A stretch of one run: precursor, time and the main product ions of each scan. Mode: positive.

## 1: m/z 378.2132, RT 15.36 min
97.1239|29%
99.0972|44%
113.0617|21%
115.1138|25%
121.1491|6%
123.0625|22%
131.0472|7%
137.0884|6%
141.1255|17%
151.1487|8%
157.0379|32%
159.1248|10%
169.2002|6%
195.2137|11%
196.1611|7%
203.1837|6%
230.9855|6%
247.9968|24%
273.0347|6%
290.1781|15%
318.2504|20%
320.2851|10%
327.2914|6%
332.2825|11%
343.2301|34%
359.3533|29%
360.2725|91%
361.2078|100%

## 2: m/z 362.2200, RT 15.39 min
99.0647|22%
111.0605|7%
113.0146|23%
115.1100|11%
133.1260|5%
137.1228|5%
139.1161|7%
151.1944|6%
157.1081|13%
171.0609|5%
181.1754|6%
221.1425|5%
232.1906|11%
243.1444|12%
259.0770|7%
260.1814|7%
271.3329|5%
285.2108|6%
299.2287|9%
302.1661|12%
304.2909|6%
318.2038|7%
319.2499|5%
327.1869|14%
343.2476|5%
344.2580|39%
345.1260|100%
345.7406|6%

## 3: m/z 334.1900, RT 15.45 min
97.0955|34%
101.0661|24%
109.1375|11%
115.1313|16%
123.1318|11%
127.1370|5%
149.0584|17%
151.1945|7%
167.1790|6%
169.1171|14%
171.1946|17%
181.0970|6%
187.2155|5%
203.2233|5%
204.2466|4%
215.1385|21%
241.1353|4%
257.2221|9%
259.2543|4%
270.8301|11%
274.2162|14%
276.2649|6%
288.3610|4%
291.9418|6%
299.2124|14%
306.0694|6%
316.3787|57%
317.3021|100%

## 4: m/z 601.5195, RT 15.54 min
135.0484|5%
149.0844|5%
161.1826|3%
163.0847|5%
175.0866|5%
177.1235|3%
191.2280|3%
235.1760|3%
245.1660|6%
247.1909|6%
249.2040|3%
263.2087|22%
265.2122|33%
283.1581|3%
301.3125|3%
311.2695|5%
319.2792|29%
321.2917|6%
339.2284|3%
471.3488|3%
527.3980|10%
541.3678|4%
543.4041|3%
545.4372|4%
582.6652|3%
583.4616|13%
584.4109|13%
601.5248|100%

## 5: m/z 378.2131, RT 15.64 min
97.1133|46%
99.0666|47%
109.0216|11%
113.1177|25%
123.0684|32%
125.1038|11%
137.1001|16%
139.0677|10%
141.0314|26%
142.0823|13%
155.1586|11%
157.0636|59%
159.0955|17%
169.1647|13%
171.0961|11%
195.1274|25%
248.2271|26%
289.1880|13%
315.2123|10%
318.0578|28%
319.2858|17%
320.3839|17%
332.2458|11%
343.1372|32%
359.3909|37%
360.2990|94%
361.1538|100%
369.1572|13%

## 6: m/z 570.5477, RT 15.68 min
121.0564|4%
123.1092|5%
135.0888|9%
137.1162|6%
149.1294|6%
151.1602|4%
207.2658|4%
225.2062|46%
254.3099|19%
271.3284|8%
272.3084|100%
311.3188|5%
328.3317|14%
496.5594|14%
514.5562|5%
552.4606|6%
553.4872|30%

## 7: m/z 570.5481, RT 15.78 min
121.0511|4%
123.1010|3%
135.1190|9%
137.1174|5%
149.0827|6%
151.1633|4%
163.1446|4%
207.2569|4%
215.0875|4%
225.1741|44%
254.2477|18%
271.2918|7%
272.2390|100%
283.3270|3%
311.3107|6%
328.2665|14%
371.2528|4%
496.5356|12%
514.2515|22%
535.2878|4%
552.4555|6%
553.4647|38%

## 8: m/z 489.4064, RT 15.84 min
317.0639|7%
327.0267|4%
328.2514|8%
377.1086|12%
401.2910|4%
429.2731|5%
431.2855|100%
445.2834|3%
453.4959|3%
471.3376|24%
472.2946|16%
480.7990|14%

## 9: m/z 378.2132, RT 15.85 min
97.1258|43%
99.0256|56%
101.1373|14%
109.0639|11%
111.0701|25%
113.0713|25%
115.0481|30%
123.1143|21%
131.0450|12%
139.1690|9%
141.1532|24%
142.1627|8%
157.0271|49%
195.2394|10%
196.1051|10%
227.1429|9%
231.1313|9%
248.0730|17%
289.1850|12%
303.2206|8%
318.1538|50%
320.1588|11%
322.2445|8%
332.3883|12%
343.1515|14%
359.6860|23%
360.3417|97%
361.1682|100%

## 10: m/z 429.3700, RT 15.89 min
149.0966|4%
163.1124|17%
165.0915|89%
175.1122|5%
177.0917|6%
191.1074|8%
201.1283|3%
205.1231|12%
219.1387|10%
233.1546|6%
247.1702|4%
261.1858|3%
275.2014|4%
289.2170|5%
303.2332|5%
317.2487|4%
373.3117|4%
401.3428|6%
411.3641|5%
429.3743|100%

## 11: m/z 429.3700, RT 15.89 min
149.1328|4%
163.1525|18%
165.1198|100%
175.1293|7%
177.0813|4%
191.1209|7%
201.1170|4%
203.1330|3%
205.0863|21%
219.1213|10%
233.1389|5%
261.2088|3%
275.2024|3%
289.1931|4%
303.2274|4%
317.2572|4%
331.3031|3%
345.2372|3%
359.2835|4%
373.2844|4%
401.3411|24%
411.3546|26%

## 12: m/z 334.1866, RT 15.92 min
85.0099|9%
97.1112|17%
99.1212|19%
101.0826|16%
109.0705|15%
111.1197|10%
113.1304|16%
115.0580|16%
126.9569|7%
136.9454|7%
149.1248|17%
157.0181|15%
167.2079|10%
169.0867|18%
171.1509|18%
187.1185|8%
200.9975|7%
211.1865|6%
215.1353|40%
246.1143|9%
256.9984|13%
271.3125|7%
288.2207|7%
289.2852|10%
292.2028|8%
299.1868|21%
316.2526|71%
317.1666|100%

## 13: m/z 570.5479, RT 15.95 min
121.0690|4%
123.1045|5%
135.0953|10%
137.1382|6%
149.0766|7%
153.1330|3%
163.1987|4%
172.1903|3%
207.2661|5%
225.1825|46%
254.2740|20%
271.3163|9%
272.3184|100%
283.1937|4%
311.3486|7%
328.3152|15%
453.4573|6%
496.5157|14%
514.4509|4%
552.5988|4%
553.4661|17%

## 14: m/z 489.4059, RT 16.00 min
233.2556|4%
261.2162|4%
283.2086|4%
317.3102|10%
319.3746|3%
327.3896|5%
328.3988|14%
335.2360|8%
357.4297|5%
359.2278|4%
375.2201|4%
377.2253|17%
401.3031|13%
407.3882|4%
412.4156|5%
414.3289|3%
429.2925|11%
431.4212|100%
444.2927|5%
446.4085|4%
447.4498|28%
452.3971|3%
454.2433|12%
457.5308|4%
471.2278|49%
472.2424|37%
472.9657|4%
480.9528|33%

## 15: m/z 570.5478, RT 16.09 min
121.1117|5%
123.1227|4%
135.1236|9%
137.1576|5%
149.1483|6%
151.1504|3%
207.2595|4%
225.2394|45%
254.3046|20%
271.2893|8%
272.3040|100%
272.9337|6%
328.3740|11%
496.5823|13%
553.5189|5%

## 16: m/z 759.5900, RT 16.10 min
122.0551|6%
123.0419|18%
137.0567|9%
149.0454|8%
177.9220|5%
184.0739|100%
185.0773|14%
278.3370|5%
281.0542|10%
282.0544|15%
299.0634|14%
314.9326|7%
341.0151|6%
342.0186|8%
367.7908|5%
415.0384|9%
416.0354|10%
429.0966|6%
500.3969|5%
501.8053|6%
583.8745|6%
618.5256|13%
649.5851|7%
759.5792|11%

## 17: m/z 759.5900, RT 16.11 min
184.0698|10%
281.1111|27%
282.0917|11%
299.0857|7%
355.1346|8%
429.1711|17%
430.1000|17%
441.2194|7%
503.2087|18%
504.1284|42%
513.3532|7%
515.3962|13%
527.2880|11%
572.6600|9%
618.5854|23%
629.3657|32%
635.5121|14%
665.3779|7%
671.6401|8%
685.6163|9%
699.4299|17%
700.5884|21%
701.5295|12%
715.2717|9%
724.6365|13%
741.4746|49%
742.5568|18%
759.6010|100%

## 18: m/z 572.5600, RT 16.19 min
123.0915|7%
125.0997|5%
135.0609|11%
136.0861|7%
137.0831|8%
149.1113|7%
225.1950|45%
226.2025|37%
254.2922|19%
255.2965|19%
272.2881|100%
273.2878|96%
274.2903|10%
283.2661|6%
311.3596|6%
328.3199|14%
329.3542|19%
497.5830|21%
515.5453|5%
555.3630|6%

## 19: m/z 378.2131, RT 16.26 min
95.1158|15%
97.1198|29%
99.1358|47%
111.1304|25%
113.0809|26%
115.1094|32%
123.1363|28%
139.1085|14%
141.1276|25%
155.1422|11%
157.0340|51%
159.0986|13%
195.2249|11%
248.1818|31%
280.1440|8%
289.2114|15%
304.3629|10%
315.1898|8%
318.0578|47%
319.1843|13%
334.2620|10%
342.3056|18%
343.3165|24%
359.3483|32%
360.2722|89%
361.2886|100%
369.1030|47%
369.8806|11%

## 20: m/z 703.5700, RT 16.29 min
184.0844|100%
185.0118|20%
186.0392|3%
684.5748|13%
685.6474|5%

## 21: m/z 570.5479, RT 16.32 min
123.0619|3%
135.1301|3%
137.0927|3%
149.1722|3%
215.0572|15%
225.1962|22%
254.2616|12%
271.2743|4%
272.2852|46%
283.2568|6%
311.2460|30%
328.3041|5%
371.2114|12%
482.1548|3%
496.5240|6%
512.3464|3%
535.3458|11%
552.4588|15%
553.4510|100%
561.9584|4%

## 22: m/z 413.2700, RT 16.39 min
123.0200|4%
171.1389|7%
189.0499|4%
209.0731|3%
213.0885|4%
255.2388|7%
267.2462|5%
268.3126|3%
269.2234|3%
281.1556|6%
283.0992|7%
301.1273|100%
311.3333|3%
313.1055|43%
325.2627|7%
339.2716|5%
352.3189|3%
353.2156|9%
355.2843|4%
367.2365|6%
377.3378|3%
395.2812|26%
396.1813|5%

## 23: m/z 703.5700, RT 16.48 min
184.0347|100%
184.9991|26%
186.0507|6%
645.3555|4%
671.4206|5%
684.6877|9%
685.5665|13%

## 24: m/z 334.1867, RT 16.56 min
97.1100|27%
101.0834|24%
104.9916|4%
111.1403|13%
115.1497|21%
123.0649|14%
125.1532|9%
127.1136|4%
131.1297|7%
139.1470|13%
141.1527|10%
149.1093|13%
157.1172|27%
167.1516|11%
169.1377|24%
171.1149|26%
215.0368|40%
229.1245|6%
241.2574|6%
243.2200|5%
257.1902|7%
271.0079|5%
274.2094|22%
292.2828|4%
299.2807|10%
306.2754|4%
316.2568|67%
317.1504|100%

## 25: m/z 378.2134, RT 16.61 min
97.0585|46%
98.9978|52%
101.0974|14%
111.0794|17%
113.0664|29%
115.1007|33%
123.1662|19%
125.0541|15%
133.0831|9%
137.1009|18%
139.1290|12%
141.1229|19%
155.0899|9%
157.1259|43%
159.1393|10%
195.0074|17%
248.1657|32%
280.2173|8%
290.2155|11%
303.0840|9%
318.1163|29%
320.2152|13%
332.3672|9%
334.2830|9%
343.0889|25%
360.0141|100%
361.1174|96%
369.0855|8%

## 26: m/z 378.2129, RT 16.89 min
81.1154|8%
97.0607|33%
99.0823|36%
101.1247|14%
109.0385|9%
113.1262|32%
115.0926|36%
123.1249|21%
127.0790|10%
141.0092|17%
142.0648|12%
155.1478|9%
157.0689|44%
159.0273|13%
171.1347|8%
191.2154|10%
195.1784|18%
231.1343|9%
248.1877|22%
266.2004|8%
289.2276|10%
318.1371|20%
320.3307|10%
334.2706|9%
343.2463|25%
359.3653|21%
360.3311|100%
361.2863|77%

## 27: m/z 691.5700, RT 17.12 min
125.0002|4%
184.0740|100%
185.0776|27%
186.0783|11%

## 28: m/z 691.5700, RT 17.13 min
184.0407|100%
185.0598|28%
186.0723|10%
593.7062|3%
672.5443|6%
673.6120|11%

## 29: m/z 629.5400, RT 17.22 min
203.2108|4%
269.2873|5%
270.2488|6%
341.4173|82%
342.3380|100%
343.3134|24%

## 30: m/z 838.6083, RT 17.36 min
95.0863|5%
104.0049|6%
104.1082|7%
122.0488|5%
146.9821|10%
159.9664|6%
184.0739|100%
219.8885|5%
256.0941|5%
278.8918|5%
395.1204|5%
445.8191|5%
489.9796|5%
502.3304|9%
560.7674|5%
569.4995|6%
614.5700|6%
632.4011|5%
652.7799|5%
653.5494|30%
669.4985|6%

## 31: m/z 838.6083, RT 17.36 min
502.3692|5%
653.6078|100%
778.7560|14%
779.6190|8%
780.6590|27%
806.7156|17%
820.6449|7%
821.7556|3%

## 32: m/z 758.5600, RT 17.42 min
184.0666|100%
185.0303|23%
185.9951|6%
699.4988|3%
758.5543|5%

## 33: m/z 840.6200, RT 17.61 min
184.1418|4%
500.4844|4%
502.3853|8%
653.8011|5%
654.6821|7%
655.6350|45%
656.3907|4%
657.4822|5%
719.7787|3%
780.7488|8%
781.5792|14%
782.6892|100%
804.6631|8%
805.6938|4%
808.7901|13%
822.8907|8%

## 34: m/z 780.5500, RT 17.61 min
184.0655|58%
596.5548|14%
597.5271|5%
719.6923|13%
720.5532|100%
721.5300|34%

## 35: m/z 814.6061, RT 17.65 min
95.0855|5%
104.1073|4%
105.0694|3%
109.1013|4%
119.0858|3%
124.9992|3%
184.0737|100%
185.0781|3%
341.3050|9%
342.3112|9%
343.3120|3%
443.2561|3%
502.3313|21%
503.3323|7%
629.5436|15%
814.5961|21%

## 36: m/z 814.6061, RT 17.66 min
544.3221|22%
627.5752|11%
628.6165|19%
629.5969|100%
673.6093|10%
755.5817|4%
756.6061|22%
782.6335|11%
796.6808|5%
797.6077|3%

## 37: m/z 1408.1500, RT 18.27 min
686.6550|3%
703.7584|100%
704.6510|100%
705.6002|23%
717.6714|4%
718.6755|4%
886.7617|56%
887.7124|80%
888.6689|19%

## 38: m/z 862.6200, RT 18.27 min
114.1179|4%
151.0467|3%
170.0866|4%
184.0737|34%
252.2686|5%
264.2690|100%
280.9088|3%
282.2795|15%
375.4051|4%
490.5005|6%
502.4997|12%
520.5087|40%
666.4724|4%
732.6530|4%

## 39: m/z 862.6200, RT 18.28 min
520.5283|39%
538.5065|12%
700.5633|3%
844.6643|100%

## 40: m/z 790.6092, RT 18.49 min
184.0458|15%
610.6089|9%
628.6683|3%
649.7031|15%
732.6590|100%

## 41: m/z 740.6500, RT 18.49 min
184.0334|100%
185.0488|23%
186.0365|5%
599.5491|7%
710.8192|13%
721.7387|8%
722.7067|12%

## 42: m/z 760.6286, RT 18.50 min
146.9824|12%
184.0741|7%
577.5651|100%
578.5682|19%
701.5584|49%
702.5626|10%
760.6322|4%

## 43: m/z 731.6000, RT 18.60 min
184.0739|100%
185.0775|26%
186.0784|10%

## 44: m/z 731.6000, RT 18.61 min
184.0479|100%
185.0047|36%
186.0858|13%
682.3251|7%
713.6423|18%

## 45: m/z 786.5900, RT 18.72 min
125.0002|5%
184.0739|100%
185.0774|40%
186.0782|37%
187.0816|7%
645.4868|5%

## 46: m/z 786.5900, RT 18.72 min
184.0171|100%
185.0312|42%
186.0462|36%
187.1104|5%
645.5230|21%
743.5270|28%

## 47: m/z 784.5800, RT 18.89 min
184.1004|100%
185.0623|17%
600.6251|3%
723.5953|5%
724.6211|21%
725.6982|4%

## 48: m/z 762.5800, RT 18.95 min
124.9999|4%
184.0737|100%
185.0773|43%
186.0780|44%
187.0815|10%

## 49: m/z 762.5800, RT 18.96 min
184.0531|100%
185.0378|51%
186.0431|50%
187.0917|13%

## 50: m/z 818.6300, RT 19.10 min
184.0254|100%
635.6338|5%
759.5766|32%
760.6306|10%
780.6749|12%
801.2217|3%

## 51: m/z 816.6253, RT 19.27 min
184.0555|100%
502.3995|6%
503.4089|3%
504.4880|7%
505.3546|4%
506.4349|5%
550.4140|17%
631.6320|12%
675.4153|59%
756.6525|3%
757.5726|23%
758.7156|15%
773.6770|7%

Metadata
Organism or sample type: Homo sapiens
Mass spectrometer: LTQ Velos ETD
Study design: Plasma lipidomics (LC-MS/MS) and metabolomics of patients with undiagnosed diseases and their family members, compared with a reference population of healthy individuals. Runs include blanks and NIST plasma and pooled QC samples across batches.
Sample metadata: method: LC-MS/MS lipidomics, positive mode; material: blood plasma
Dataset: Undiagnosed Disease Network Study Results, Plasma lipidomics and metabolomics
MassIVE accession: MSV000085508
